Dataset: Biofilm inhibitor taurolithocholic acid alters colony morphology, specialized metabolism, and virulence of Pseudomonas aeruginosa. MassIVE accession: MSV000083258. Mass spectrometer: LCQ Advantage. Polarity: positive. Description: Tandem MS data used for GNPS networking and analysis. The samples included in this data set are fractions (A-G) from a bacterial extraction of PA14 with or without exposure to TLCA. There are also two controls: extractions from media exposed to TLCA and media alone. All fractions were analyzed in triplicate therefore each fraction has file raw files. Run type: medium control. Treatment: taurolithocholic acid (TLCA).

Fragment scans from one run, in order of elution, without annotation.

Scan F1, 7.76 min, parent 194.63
{"Mz": [179.65,161.63,178.98,176.56,158.08,180.44,89.79,165.60,133.87,88.97], "relInt": [100,41,15,14,9,5,4,3,3,3]}

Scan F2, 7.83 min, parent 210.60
{"Mz": [148.99,192.95,177.64,178.57,183.75,164.59,196.59,110.94,166.85,195.76], "relInt": [100,37,33,22,18,16,16,16,16,13]}

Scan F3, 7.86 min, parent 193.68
{"Mz": [179.68,161.64,178.95,193.57,116.64,148.70,176.07,149.76,164.65,58.91], "relInt": [100,91,53,37,26,25,19,18,15,15]}

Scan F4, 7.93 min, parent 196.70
{"Mz": [163.71,181.48,182.67,178.58,164.81,163.09,152.04,113.05,126.86,156.86], "relInt": [100,53,17,14,9,7,6,5,5,4]}

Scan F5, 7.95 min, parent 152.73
{"Mz": [134.74,106.69,124.16,138.53,120.65,119.45,124.82,134.02,152.41,135.85], "relInt": [100,18,15,9,7,6,6,5,4,3]}

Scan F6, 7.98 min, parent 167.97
{"Mz": [148.64,152.28,132.60,150.75,138.88,150.15,134.67,123.00,155.64,94.96], "relInt": [100,47,33,31,29,28,17,17,17,12]}

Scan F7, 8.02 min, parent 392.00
{"Mz": [278.70,148.99,166.73,260.54,279.84,149.91,376.79,320.02,259.48,112.56], "relInt": [100,85,44,17,13,5,5,5,5,4]}

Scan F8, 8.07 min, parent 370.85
{"Mz": [354.82,344.55,258.63,238.56], "relInt": [100,19,15,10]}

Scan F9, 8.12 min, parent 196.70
{"Mz": [163.65,181.44,164.60,182.44,178.66,162.83,106.84,94.95,187.98], "relInt": [100,46,11,5,4,3,2,2,2]}

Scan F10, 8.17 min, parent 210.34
{"Mz": [177.73,192.77,195.54,210.59,149.12,206.44,164.66,191.77,174.64,108.86], "relInt": [100,67,47,18,18,7,7,6,6,6]}

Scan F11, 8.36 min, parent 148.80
{"Mz": [116.68,134.67,129.77,133.91,101.97,115.87,104.79,106.90,148.90,72.90], "relInt": [100,72,36,31,13,12,10,8,5,5]}

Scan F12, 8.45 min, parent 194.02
{"Mz": [179.54,161.59,164.77,116.86,174.81,148.68,137.95,100.88,176.76,158.51], "relInt": [100,76,21,13,12,10,7,7,6,6]}

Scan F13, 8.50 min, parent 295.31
{"Mz": [281.59,280.34,95.13,284.57,108.95,263.55,268.50,221.34,204.32,248.67], "relInt": [100,36,26,19,18,18,18,16,14,13]}

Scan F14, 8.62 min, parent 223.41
{"Mz": [176.66,204.56,205.81,162.89,194.08,181.15,197.65,194.85,164.77], "relInt": [100,45,13,9,9,8,8,7,5]}

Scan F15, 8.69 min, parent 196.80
{"Mz": [163.67,181.43,164.76,182.47,178.90,168.86,136.91,169.68,177.71,149.70], "relInt": [100,41,30,20,14,7,6,4,3,3]}

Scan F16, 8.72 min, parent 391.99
{"Mz": [148.91,278.78,166.65,279.79,260.74,376.19,150.10,346.07,112.65,167.68], "relInt": [100,68,35,18,12,11,9,9,7,6]}

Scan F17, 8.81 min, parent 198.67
{"Mz": [166.57,180.84,184.55,183.55,178.04,155.00,144.94,182.15,163.24], "relInt": [100,51,30,19,12,11,10,5,4]}

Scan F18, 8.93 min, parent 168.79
{"Mz": [150.71,154.57,138.92,135.95,84.94,92.95,125.96,104.50,124.86,106.81], "relInt": [100,39,18,15,9,9,8,8,7,5]}

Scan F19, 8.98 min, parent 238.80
{"Mz": [162.75,224.70,221.38,178.60,105.01,163.90,114.56], "relInt": [100,23,14,13,13,8,5]}

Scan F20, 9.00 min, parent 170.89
{"Mz": [152.57,134.64,138.94,151.55,122.94,142.95,96.69,56.76,141.00,156.32], "relInt": [100,30,28,13,6,6,6,5,4,4]}

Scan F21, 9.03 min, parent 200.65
{"Mz": [182.62,168.64,177.35,83.85,167.16,167.93,174.01,181.74,129.90,144.72], "relInt": [100,46,40,40,30,20,18,17,17,15]}

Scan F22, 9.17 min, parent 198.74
{"Mz": [180.79,166.83,166.21,184.46,183.45,126.15,128.82,162.89,197.17,181.76], "relInt": [100,65,41,36,30,29,26,14,11,3]}

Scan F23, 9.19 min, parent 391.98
{"Mz": [148.97,166.63,278.73,260.53,150.05,279.76,112.79,322.14,167.63,243.94], "relInt": [100,54,45,12,8,6,5,4,3,3]}

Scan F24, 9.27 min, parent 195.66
{"Mz": [163.77,181.43,162.98,180.19,149.00,138.60,120.77,166.92,178.03,195.88], "relInt": [100,58,38,23,7,7,7,6,5,4]}

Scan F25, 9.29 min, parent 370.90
{"Mz": [354.83,360.60,276.22,267.03,284.59,298.62,326.67,342.02,317.13,340.68], "relInt": [100,18,12,7,5,4,4,4,3,3]}

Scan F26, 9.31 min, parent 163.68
{"Mz": [149.64,133.67,131.67,148.46,106.71,104.98,118.75,163.70,120.84,146.24], "relInt": [100,95,58,51,49,39,35,25,21,20]}

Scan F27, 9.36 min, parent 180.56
{"Mz": [162.85,148.73,122.80,138.57,162.22,166.73,104.77,108.80,149.38,136.82], "relInt": [100,74,65,49,48,46,43,35,27,21]}

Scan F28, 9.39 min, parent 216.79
{"Mz": [198.77,110.61,199.80,216.88,197.97,128.00,207.18,180.71,149.47,126.44], "relInt": [100,36,34,32,25,19,15,11,10,7]}

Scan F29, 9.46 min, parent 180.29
{"Mz": [162.89,162.06,148.76,106.77,165.35,104.90,96.18,122.91,180.17], "relInt": [100,52,36,22,20,17,12,10,4]}

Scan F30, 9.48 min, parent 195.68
{"Mz": [163.70,180.60,181.55,162.67,177.01,132.68,153.00], "relInt": [100,58,37,18,7,4,4]}

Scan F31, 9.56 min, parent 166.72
{"Mz": [134.71,152.56,104.82,148.69,133.66,120.08,151.55,88.65,153.84,137.50], "relInt": [100,74,44,24,15,12,9,8,5,4]}

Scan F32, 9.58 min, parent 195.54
{"Mz": [163.75,162.64,180.55,181.49,177.07,178.33,132.80,166.48,161.49,135.96], "relInt": [100,96,63,43,40,26,18,17,14,14]}

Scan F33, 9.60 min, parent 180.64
{"Mz": [162.76,122.79,165.77,166.79,152.54,121.20,147.76], "relInt": [100,42,27,13,6,5,3]}

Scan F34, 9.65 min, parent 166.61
{"Mz": [152.42,134.70,104.78,148.87,148.26,134.02,122.84,164.95,106.72,144.43], "relInt": [100,42,12,11,11,10,6,6,5,4]}

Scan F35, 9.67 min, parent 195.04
{"Mz": [180.64,165.76,162.58,179.83,194.86,176.65,158.98,132.37,157.71,137.82], "relInt": [100,69,49,40,35,34,33,29,21,17]}

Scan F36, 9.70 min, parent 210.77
{"Mz": [148.86,192.84,191.78,195.24,174.51,70.94,191.09,164.80,92.49,108.69], "relInt": [100,35,32,25,25,21,16,14,13,12]}

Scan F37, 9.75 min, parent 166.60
{"Mz": [152.52,148.70,119.75,134.57,120.81,122.68,133.60,151.59,137.87,104.67], "relInt": [100,15,13,11,10,7,5,4,4,4]}

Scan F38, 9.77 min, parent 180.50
{"Mz": [162.79,147.41,180.79,164.02,144.90,166.48,136.58,134.68,149.16,122.98], "relInt": [100,54,53,32,24,18,13,10,9,9]}

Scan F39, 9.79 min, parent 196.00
{"Mz": [163.62,181.51,180.86,178.67,134.84,195.76,177.00,148.92], "relInt": [100,45,9,7,5,4,3,2]}

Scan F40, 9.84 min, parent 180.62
{"Mz": [162.77,148.87,105.18,165.49,56.84,166.51,122.86,163.52,134.52,149.55], "relInt": [100,30,20,18,9,6,5,5,4,3]}

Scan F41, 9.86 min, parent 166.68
{"Mz": [152.53,134.64,148.54,151.59,119.95,120.88,104.97,94.76,166.49,138.76], "relInt": [100,72,26,25,20,18,14,11,10,9]}

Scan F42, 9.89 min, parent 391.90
{"Mz": [148.93,278.75,166.75,260.42,278.06,149.90,280.03,245.88,180.74,305.02], "relInt": [100,56,51,29,11,8,6,5,5,5]}

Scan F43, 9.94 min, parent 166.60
{"Mz": [134.66,152.67,104.78,148.64,133.05,105.95,151.46,122.57,131.20], "relInt": [100,87,47,30,9,8,4,3,2]}

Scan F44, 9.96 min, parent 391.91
{"Mz": [148.97,278.75,166.74,260.46,150.10,112.71,279.67,167.56,319.66,162.91], "relInt": [100,58,43,17,8,5,4,4,4,3]}

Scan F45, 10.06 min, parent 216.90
{"Mz": [198.70,159.49,126.81,130.22,188.59,158.75,202.70,127.86,109.77,82.37], "relInt": [100,21,21,18,14,11,10,8,8,6]}

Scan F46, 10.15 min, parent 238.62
{"Mz": [162.72,210.67,228.61,220.90,224.80,201.19,206.74], "relInt": [100,15,11,10,7,5,4]}

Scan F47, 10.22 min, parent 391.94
{"Mz": [148.96,278.76,166.78,260.59,279.74,149.94,259.94,261.69,112.54,167.51], "relInt": [100,61,31,19,12,10,8,6,5,4]}

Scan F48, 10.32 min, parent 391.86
{"Mz": [149.02,278.70,166.65,259.77,260.58,279.59,150.02,167.76,112.23,331.65], "relInt": [100,54,40,7,7,6,5,4,4,4]}

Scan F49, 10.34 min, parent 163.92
{"Mz": [149.56,106.83,131.70,133.75,117.58,104.84,100.25,101.75,148.48,146.48], "relInt": [100,41,38,32,23,21,15,13,10,10]}

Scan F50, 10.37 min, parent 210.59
{"Mz": [148.95,177.73,192.58,178.60,197.30,195.47,122.91,124.81,106.71,168.93], "relInt": [100,99,90,42,32,15,14,14,14,12]}

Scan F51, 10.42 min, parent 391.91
{"Mz": [148.95,278.63,166.70,260.49,150.08,279.74,112.57,165.94,345.10,259.40], "relInt": [100,83,47,19,6,6,5,4,4,3]}

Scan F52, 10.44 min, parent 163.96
{"Mz": [149.57,133.65,130.72,105.00,120.65,106.73,163.85,131.59,105.70,148.54], "relInt": [100,73,38,26,22,21,20,11,11,10]}

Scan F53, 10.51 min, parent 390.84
{"Mz": [149.02,278.66,166.68,260.49,148.32,112.49,277.98,382.51,378.64], "relInt": [100,59,48,17,5,4,4,3,2]}

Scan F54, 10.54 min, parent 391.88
{"Mz": [148.99,278.80,166.77,260.68,279.86,259.96,277.85,180.76,112.60,258.86], "relInt": [100,59,47,8,6,6,5,5,4,3]}

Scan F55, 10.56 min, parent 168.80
{"Mz": [150.82,154.60,136.69,168.50,92.63,132.84,66.87,134.56,122.88,123.68], "relInt": [100,47,43,15,9,9,8,7,5,4]}

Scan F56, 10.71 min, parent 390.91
{"Mz": [149.01,278.71,166.79,260.41,180.61,120.89,277.73,379.38,112.50], "relInt": [100,59,36,13,5,3,2,2,2]}

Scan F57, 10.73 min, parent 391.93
{"Mz": [148.97,278.72,166.69,260.39,279.65,149.99,112.66,277.97], "relInt": [100,54,51,11,7,4,3,2]}

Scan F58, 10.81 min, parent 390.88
{"Mz": [148.97,278.78,166.67,260.63,277.93,120.47], "relInt": [100,50,46,22,5,3]}

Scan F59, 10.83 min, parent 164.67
{"Mz": [150.65,149.76,132.71,131.67,133.68,117.73,106.92,120.75,136.68,126.03], "relInt": [100,80,59,48,14,9,8,7,5,5]}

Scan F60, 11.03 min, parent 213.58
{"Mz": [157.58,195.01,198.33,176.87,120.75,144.06,80.94,180.52,196.82,181.20], "relInt": [100,37,29,27,18,14,11,10,9,8]}

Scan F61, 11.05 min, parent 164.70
{"Mz": [149.57,132.67,133.74,150.50,120.85,131.67,83.94,146.78,118.67,119.50], "relInt": [100,79,66,64,62,18,13,11,10,6]}

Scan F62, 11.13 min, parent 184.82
{"Mz": [166.85,152.98,138.76,85.01,169.47,106.91,165.76,125.00,137.87,149.17], "relInt": [100,56,31,25,18,12,11,10,8,5]}

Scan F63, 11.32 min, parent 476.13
{"Mz": [458.98,380.56,352.73,353.54,328.25,367.53,384.43,459.98,176.63,369.18], "relInt": [100,51,35,24,20,19,17,12,11,10]}

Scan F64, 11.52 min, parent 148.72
{"Mz": [116.65,134.46,120.84,115.87,129.86,148.71,105.91,130.74,83.91], "relInt": [100,31,24,14,13,11,5,3,3]}

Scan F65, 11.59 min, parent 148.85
{"Mz": [116.67,134.40,131.13,129.87,101.66,102.83,105.02,120.98], "relInt": [100,99,33,23,10,10,5,2]}

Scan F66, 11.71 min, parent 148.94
{"Mz": [116.66,134.65,133.92,101.87,148.82,118.96,115.23,92.87,104.86,120.92], "relInt": [100,54,23,16,15,8,6,5,4,4]}

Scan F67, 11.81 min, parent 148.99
{"Mz": [116.64,134.58,120.82,148.89,129.70,105.64,84.70], "relInt": [100,92,25,19,11,7,6]}

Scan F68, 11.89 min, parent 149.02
{"Mz": [134.50,116.60,72.92,129.92,42.75,104.87,102.64,118.81,120.94], "relInt": [100,87,15,13,11,9,8,7,5]}

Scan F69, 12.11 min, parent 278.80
{"Mz": [148.96,204.52,209.14,202.95,144.92,277.08,219.76,221.75,163.04,220.57], "relInt": [100,40,28,20,17,10,9,5,5,4]}

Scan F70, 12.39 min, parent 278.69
{"Mz": [166.70,204.66,203.59,264.33,222.66,148.72,261.42,250.73,231.91,218.06], "relInt": [100,42,38,37,22,20,17,13,7,4]}

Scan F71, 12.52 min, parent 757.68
{"Mz": [298.52,502.73,428.95,414.80,280.95,325.07,358.47,676.44,712.72,354.86], "relInt": [100,47,29,28,27,27,26,17,13,12]}

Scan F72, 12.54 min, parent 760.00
{"Mz": [298.50,299.51,503.79,358.58,429.87,502.65,428.83,504.66,341.99,281.96], "relInt": [100,54,34,33,20,19,18,15,14,14]}

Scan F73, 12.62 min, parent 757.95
{"Mz": [298.59,502.85,428.83,358.44,344.50,280.92,588.04,414.80,266.92,312.31], "relInt": [100,52,48,31,20,17,12,11,11,8]}

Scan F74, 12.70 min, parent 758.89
{"Mz": [298.56,502.75,428.81,358.59,281.02,414.91,282.63,299.49,266.91,312.71], "relInt": [100,45,33,24,21,11,10,9,9,8]}

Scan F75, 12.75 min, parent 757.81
{"Mz": [298.51,502.74,358.48,428.90,414.68,265.22,281.02,282.73,344.64,266.96], "relInt": [100,41,33,30,20,16,13,13,10,8]}

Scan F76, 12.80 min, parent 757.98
{"Mz": [298.52,502.73,428.85,358.70,282.47,344.36,266.76,280.93,414.81,358.06], "relInt": [100,37,31,21,17,13,13,11,10,8]}

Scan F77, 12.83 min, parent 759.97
{"Mz": [298.51,299.63,503.76,429.83,428.80,358.70,300.57,502.77,282.11,357.87], "relInt": [100,55,41,34,32,20,18,17,16,15]}

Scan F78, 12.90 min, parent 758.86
{"Mz": [298.46,502.79,428.84,358.55,280.93,266.92,414.81,282.38,312.70,357.94], "relInt": [100,30,26,19,15,10,9,9,8,7]}

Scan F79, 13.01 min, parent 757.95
{"Mz": [298.55,502.83,428.79,358.63,414.88,312.59,266.85,344.51,280.87,357.86], "relInt": [100,30,29,24,14,14,14,12,11,8]}

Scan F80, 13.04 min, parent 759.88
{"Mz": [298.58,503.77,299.58,502.79,429.79,358.50,428.83,359.43,281.02,282.04], "relInt": [100,49,37,26,25,22,20,19,16,12]}

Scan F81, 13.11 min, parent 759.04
{"Mz": [298.52,502.78,428.79,358.48,280.96,266.90,299.58,414.86,354.89,312.50], "relInt": [100,38,27,22,14,11,9,8,8,7]}

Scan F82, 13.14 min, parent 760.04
{"Mz": [298.56,503.82,299.58,502.78,428.90,359.61,358.60,300.53,429.86,266.92], "relInt": [100,45,44,20,19,18,16,15,15,12]}

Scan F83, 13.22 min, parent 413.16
{"Mz": [413.08,300.87,301.98,383.48,395.69,309.81,330.45,380.03,384.15,377.90], "relInt": [100,37,7,3,3,2,2,1,1,1]}

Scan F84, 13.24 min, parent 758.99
{"Mz": [298.53,502.79,358.44,428.81,281.02,282.75,299.63,312.45,429.75,266.86], "relInt": [100,49,29,27,12,11,11,8,8,8]}

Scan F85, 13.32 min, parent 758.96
{"Mz": [298.43,502.77,358.54,428.81,280.93,282.65,414.74,299.59,266.71,344.55], "relInt": [100,51,33,28,23,19,10,9,8,8]}

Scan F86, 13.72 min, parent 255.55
{"Mz": [236.69,220.80,237.73,219.58,210.82,191.07,222.94,227.78,239.14,240.43], "relInt": [100,55,44,42,39,23,22,17,16,14]}

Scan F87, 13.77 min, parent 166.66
{"Mz": [134.62,152.55,148.96,166.32,119.89,150.80,92.77,154.82,68.81,148.20], "relInt": [100,82,39,37,8,7,6,4,3,2]}

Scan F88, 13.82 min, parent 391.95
{"Mz": [148.99,278.71,166.74,260.53,112.69,149.96,163.00,180.88,259.82], "relInt": [100,81,52,16,3,3,3,2,2]}

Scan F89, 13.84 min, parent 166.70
{"Mz": [152.54,134.69,148.94,166.55,120.07,147.62,138.56,122.85,124.59], "relInt": [100,97,40,22,21,10,4,3,2]}

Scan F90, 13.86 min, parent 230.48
{"Mz": [212.70,221.45,211.98,155.80,216.94,230.45,94.86,219.90,176.79], "relInt": [100,38,28,12,9,8,8,4,4]}

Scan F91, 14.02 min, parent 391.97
{"Mz": [149.01,278.70,166.75,260.49,259.59,149.84,112.51,279.61], "relInt": [100,77,55,27,7,3,3,3]}

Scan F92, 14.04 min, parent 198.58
{"Mz": [180.91,124.11,184.46,165.48,143.23,166.59,157.21,110.98,153.01,119.71], "relInt": [100,96,82,79,76,69,53,29,28,24]}

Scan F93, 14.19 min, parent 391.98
{"Mz": [148.97,278.75,166.72,260.42,278.10,279.74,149.90,163.00], "relInt": [100,70,48,29,5,4,3,2]}

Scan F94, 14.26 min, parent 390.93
{"Mz": [148.98,278.73,166.76,260.42,112.55,277.94,259.19], "relInt": [100,65,51,20,4,3,2]}

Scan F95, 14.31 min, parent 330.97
{"Mz": [294.98,312.81,202.17,325.48,165.73,233.22,184.77,284.89,302.76,252.56], "relInt": [100,17,11,9,7,7,7,6,5,5]}

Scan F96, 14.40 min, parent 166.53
{"Mz": [134.56,152.58,119.83,149.00,166.58,151.48,133.79,148.31,118.88,104.66], "relInt": [100,95,22,20,17,9,9,7,5,4]}

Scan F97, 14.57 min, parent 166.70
{"Mz": [134.64,152.54,148.96,166.51,120.12,151.65,162.79,164.81,137.66,60.74], "relInt": [100,78,33,32,12,12,8,6,5,3]}

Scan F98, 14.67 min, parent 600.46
{"Mz": [458.15,525.44,580.02,550.99,460.36], "relInt": [100,66,33,12,4]}

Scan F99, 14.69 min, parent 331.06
{"Mz": [294.93,312.84,202.78,276.70,184.96,194.35,211.39,132.97,269.44,331.29], "relInt": [100,64,17,14,12,8,7,7,5,5]}

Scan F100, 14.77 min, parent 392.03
{"Mz": [148.98,278.73,166.74,260.52,149.91,112.69,279.81,163.03,277.26,261.55], "relInt": [100,78,42,22,4,4,3,2,2,2]}

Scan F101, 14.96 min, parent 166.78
{"Mz": [152.59,134.71,148.80,166.53,120.03,151.74,104.97,134.02,106.74,137.89], "relInt": [100,77,31,30,23,22,19,5,5,5]}

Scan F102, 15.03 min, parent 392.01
{"Mz": [148.99,278.69,166.69,260.42,279.75,149.94,167.73,180.46,163.05,112.57], "relInt": [100,93,67,23,8,7,4,3,3,3]}

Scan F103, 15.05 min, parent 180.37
{"Mz": [162.86,180.15,122.92,105.67,115.98,147.42,144.67,154.64,150.78,133.79], "relInt": [100,35,24,10,8,8,7,4,4,3]}

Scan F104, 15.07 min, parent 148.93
{"Mz": [116.60,134.44,115.83,104.87,90.49,61.67,129.97,149.27], "relInt": [100,31,11,5,4,3,3,3]}

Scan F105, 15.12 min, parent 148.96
{"Mz": [116.61,134.61,148.63,104.72,102.06,84.62,146.57,130.03,72.74,117.79], "relInt": [100,21,16,8,7,3,3,2,2,2]}

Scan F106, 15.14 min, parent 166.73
{"Mz": [152.54,134.70,166.63,148.93,119.76,151.48,104.76,107.06,133.68,150.48], "relInt": [100,83,20,15,14,10,8,4,4,2]}

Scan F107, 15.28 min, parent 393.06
{"Mz": [149.00,279.77,149.96,166.78,278.86,167.77,261.48,280.71,278.16,260.74], "relInt": [100,71,61,50,31,24,19,10,10,8]}

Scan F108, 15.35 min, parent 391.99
{"Mz": [148.98,278.76,166.72,260.53,259.78,279.86,112.50,149.99,163.09,277.86], "relInt": [100,65,39,12,3,3,3,2,2,2]}

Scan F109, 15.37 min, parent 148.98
{"Mz": [116.66,134.46,115.91,119.82,114.70,72.95,132.98,80.40], "relInt": [100,29,10,5,4,4,2,2]}

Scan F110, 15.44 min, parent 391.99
{"Mz": [148.97,278.75,166.72,260.36,180.85,278.00,279.73,112.67,258.80,150.05], "relInt": [100,79,49,19,5,5,3,3,3,2]}

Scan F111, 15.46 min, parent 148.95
{"Mz": [116.67,134.13,148.85,105.13,130.95,115.55,102.78,101.95], "relInt": [100,28,20,13,10,6,5,3]}

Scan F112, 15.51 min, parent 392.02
{"Mz": [148.98,278.67,166.76,260.46,112.62,180.72,167.86,279.86,162.94,261.53], "relInt": [100,80,42,17,6,5,4,3,3,2]}

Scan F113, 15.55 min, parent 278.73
{"Mz": [148.95,204.54,166.73,250.76,237.51,203.20,246.32,264.46,260.70,220.88], "relInt": [100,73,64,34,30,27,16,11,9,6]}

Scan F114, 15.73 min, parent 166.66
{"Mz": [152.62,134.70,148.80,166.66,119.93,151.24,133.67,138.77,74.90,88.66], "relInt": [100,90,30,28,22,10,8,7,7,5]}

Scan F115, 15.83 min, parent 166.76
{"Mz": [134.75,152.50,166.48,148.91,119.98,104.82,167.09,151.39,133.46,120.64], "relInt": [100,74,39,33,18,4,4,4,4,3]}

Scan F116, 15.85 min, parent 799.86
{"Mz": [799.58,781.01,413.04,362.14,327.82,441.75,608.53,557.86,766.77,740.42], "relInt": [100,89,75,62,53,43,23,22,19,14]}

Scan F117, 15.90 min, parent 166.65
{"Mz": [152.57,134.70,148.79,119.87,166.61,138.67,151.89,106.97,104.85], "relInt": [100,59,26,25,20,10,9,6,3]}

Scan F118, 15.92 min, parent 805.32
{"Mz": [412.89,414.19,494.72,667.12,759.53,431.07,633.09,300.70,769.41,735.99], "relInt": [100,77,46,42,28,28,12,8,7,6]}
